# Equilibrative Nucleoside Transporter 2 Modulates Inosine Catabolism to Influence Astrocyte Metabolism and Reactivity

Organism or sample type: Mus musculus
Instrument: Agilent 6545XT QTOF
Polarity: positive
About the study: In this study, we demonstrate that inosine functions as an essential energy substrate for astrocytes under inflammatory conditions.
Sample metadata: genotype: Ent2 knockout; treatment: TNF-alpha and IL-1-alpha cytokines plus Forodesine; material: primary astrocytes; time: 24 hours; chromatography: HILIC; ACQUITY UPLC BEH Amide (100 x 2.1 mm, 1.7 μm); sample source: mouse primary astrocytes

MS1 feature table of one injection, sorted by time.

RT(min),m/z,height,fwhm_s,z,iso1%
8.36,827.019,7.9e2,10,-,-
8.36,709.017,3.8e2,17,-,-
8.37,991.819,7.9e2,10,-,-
8.37,763.480,5.8e2,16,-,-
8.37,200.094,4.2e2,5,-,-
8.37,109.064,4.0e2,4,-,-
8.37,1102.133,4.0e2,7,-,-
8.37,70.065,3.2e2,7,-,-
8.38,901.837,1.2e3,11,-,-
8.38,901.746,7.4e2,14,-,-
8.38,827.102,5.8e2,18,-,-
8.38,661.681,4.3e2,10,-,-
8.38,901.928,1.2e3,12,-,-
8.38,708.874,5.5e2,17,-,-
8.38,901.654,5.1e2,11,-,-
8.38,1102.354,3.2e2,6,-,-
8.39,992.120,1.0e3,14,-,-
8.39,902.292,5.8e2,15,-,-
8.39,902.384,5.2e2,10,-,-
8.40,902.020,1.1e3,17,-,-
8.41,902.111,1.1e3,11,-,-
8.41,661.617,5.2e2,5,-,-
8.41,153.138,2.8e2,5,-,-
8.42,992.220,8.7e2,18,-,-
8.42,991.920,7.6e2,17,-,-
8.42,826.934,6.7e2,21,-,-
8.42,250.987,4.2e2,62,-,-
8.42,1102.466,4.0e2,3,-,-
8.42,763.629,3.3e2,4,-,-
8.43,992.019,9.7e2,17,-,-
8.43,826.851,8.3e2,11,-,-
8.43,763.327,7.3e2,14,-,-
8.43,763.557,4.4e2,10,-,-
8.43,138.951,3.3e2,14,-,-
8.43,903.838,3.1e2,3,-,-
8.43,194.117,8.6e2,255,-,-
8.43,826.768,6.7e2,17,-,-
8.43,708.801,5.6e2,9,-,-
8.43,903.926,3.9e2,6,-,-
8.43,994.417,3.3e2,4,-,-
8.43,994.219,3.2e2,8,-,-
8.44,826.685,5.2e2,13,2,74
8.44,188.175,4.6e2,30,-,-
8.44,100.076,4.1e2,19,-,-
8.44,70.066,3.3e2,7,-,-
8.45,992.320,7.6e2,19,-,-
8.45,763.403,6.1e2,16,-,-
8.46,708.945,6.8e2,17,-,-
8.46,129.102,2.9e2,15,-,-
8.46,152.070,2.4e2,6,-,-
8.47,165.054,2.5e2,3,-,-
8.48,763.248,5.1e2,11,-,-
8.48,763.169,3.9e2,13,-,-
8.48,79.054,3.7e2,8,-,-
8.48,992.420,6.1e2,12,-,-
8.48,125.071,3.3e2,21,-,-
8.49,413.265,2.6e2,3,-,-
8.51,137.097,4.1e2,20,-,-
8.52,83.050,3.3e2,6,-,-
8.53,116.071,4.4e2,16,-,-
8.53,195.138,3.3e2,6,-,-
8.55,237.194,2.4e2,3,-,-
8.56,130.159,4.0e2,62,-,-
8.56,175.119,3.1e2,4,-,-
8.57,182.081,2.9e2,12,-,-
8.58,123.054,3.0e2,5,-,-
8.58,70.065,3.6e2,9,-,-
8.58,112.076,3.4e2,16,-,-
8.58,152.070,3.3e2,7,-,-
8.59,128.070,3.7e2,26,-,-
8.59,125.071,3.4e2,3,-,-
8.59,421.328,2.7e2,5,-,-
8.60,122.096,3.2e2,18,-,-
8.61,113.109,4.1e2,19,-,-
8.61,132.076,3.6e2,7,-,-
8.61,79.054,2.8e2,4,-,-
8.63,991.819,4.1e2,11,-,-
8.65,183.101,4.0e2,7,-,-
8.68,129.102,3.0e2,5,-,-
8.69,826.852,3.5e2,3,-,-
8.70,175.119,2.4e2,3,-,-
8.71,130.141,3.1e2,5,-,-
8.71,251.981,2.9e2,6,-,-
8.73,125.096,3.2e2,4,-,-
8.73,763.478,3.0e2,5,-,-
8.73,182.081,2.9e2,11,-,-
8.74,991.919,5.9e2,10,-,-
8.74,992.221,4.4e2,13,-,-
8.75,111.080,6.5e2,4,-,-
8.75,109.064,4.2e2,4,-,-
8.75,156.139,3.8e2,12,-,-
8.75,125.071,3.3e2,22,-,-
8.76,687.281,2.6e2,2,-,-
8.77,195.121,2.9e2,4,-,-
8.78,147.169,2.8e2,5,-,-
8.78,263.145,1.2e3,12,-,-
8.78,198.196,4.4e2,48,-,-
8.78,100.076,3.5e2,18,-,-
8.79,158.081,3.6e2,10,-,-
8.79,130.141,3.4e2,7,-,-
